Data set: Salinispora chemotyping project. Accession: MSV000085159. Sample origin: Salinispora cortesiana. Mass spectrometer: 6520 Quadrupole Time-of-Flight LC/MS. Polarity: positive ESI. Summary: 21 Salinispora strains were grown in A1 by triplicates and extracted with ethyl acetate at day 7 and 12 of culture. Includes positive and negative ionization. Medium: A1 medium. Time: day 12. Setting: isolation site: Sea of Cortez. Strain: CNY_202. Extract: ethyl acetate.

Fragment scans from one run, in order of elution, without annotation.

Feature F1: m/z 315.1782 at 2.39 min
163.070:999 163.125:42 177.089:385 207.098:765 207.146:59 209.114:112 209.133:46 210.117:318 210.157:46 238.876:46 239.122:573 240.838:31 283.141:259 285.167:90

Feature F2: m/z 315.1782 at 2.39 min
163.073:999 177.087:344 177.176:112 185.194:82

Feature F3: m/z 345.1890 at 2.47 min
163.071:763 163.153:32 177.088:999 207.100:522 254.139:348

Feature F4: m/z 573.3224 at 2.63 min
195.098:193 207.099:341 239.124:99 253.136:122 269.134:102 271.152:128 283.105:123 283.152:999 283.264:42 283.715:80 315.179:137 433.210:33 556.300:71

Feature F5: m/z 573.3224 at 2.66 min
195.099:350 195.135:59 227.126:500 227.173:43 283.153:701 303.180:60 312.308:52 315.178:775 327.295:44 359.209:187 377.057:256 433.402:93 477.243:231 477.301:30 509.264:52 509.441:45 541.299:999 541.381:49

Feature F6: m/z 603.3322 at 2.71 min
156.193:35 156.920:123 163.070:146 177.087:999 195.136:50 202.876:32 207.096:429 239.124:68 240.135:38 284.148:109 369.653:59 380.754:44 580.458:45 583.858:53

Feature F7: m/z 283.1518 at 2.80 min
120.126:87 148.059:231 149.069:384 149.092:142 157.046:66 177.080:999 177.116:98 269.257:54

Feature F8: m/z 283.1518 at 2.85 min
165.084:154 165.102:35 176.958:37 177.090:999 177.127:168 177.146:71 178.091:237

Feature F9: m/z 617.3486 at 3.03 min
131.988:61 138.917:55 165.080:127 195.097:208 239.123:354 283.150:999 283.179:333 508.831:33 533.020:31 556.318:51 585.322:53

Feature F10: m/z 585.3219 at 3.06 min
165.087:999 177.083:323 195.101:676 195.134:82 230.239:106 296.360:73 350.389:45 391.434:55 583.295:100

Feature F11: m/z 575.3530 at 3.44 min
177.089:471 207.097:999 229.125:198 262.145:243 265.133:184 273.177:387 283.152:751 287.166:148 292.137:280 305.171:141 306.184:341 334.196:439 349.205:271 359.198:280 368.210:206 381.223:140 435.247:363 435.666:144 459.173:93 482.266:332 482.333:59 511.291:182

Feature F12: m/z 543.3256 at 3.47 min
133.098:377 136.028:55 165.088:808 177.089:460 193.119:999 196.202:66 246.918:111 289.136:423 289.162:166 291.156:782 291.189:165 346.894:143 371.174:228 376.441:100 473.547:55 482.585:77
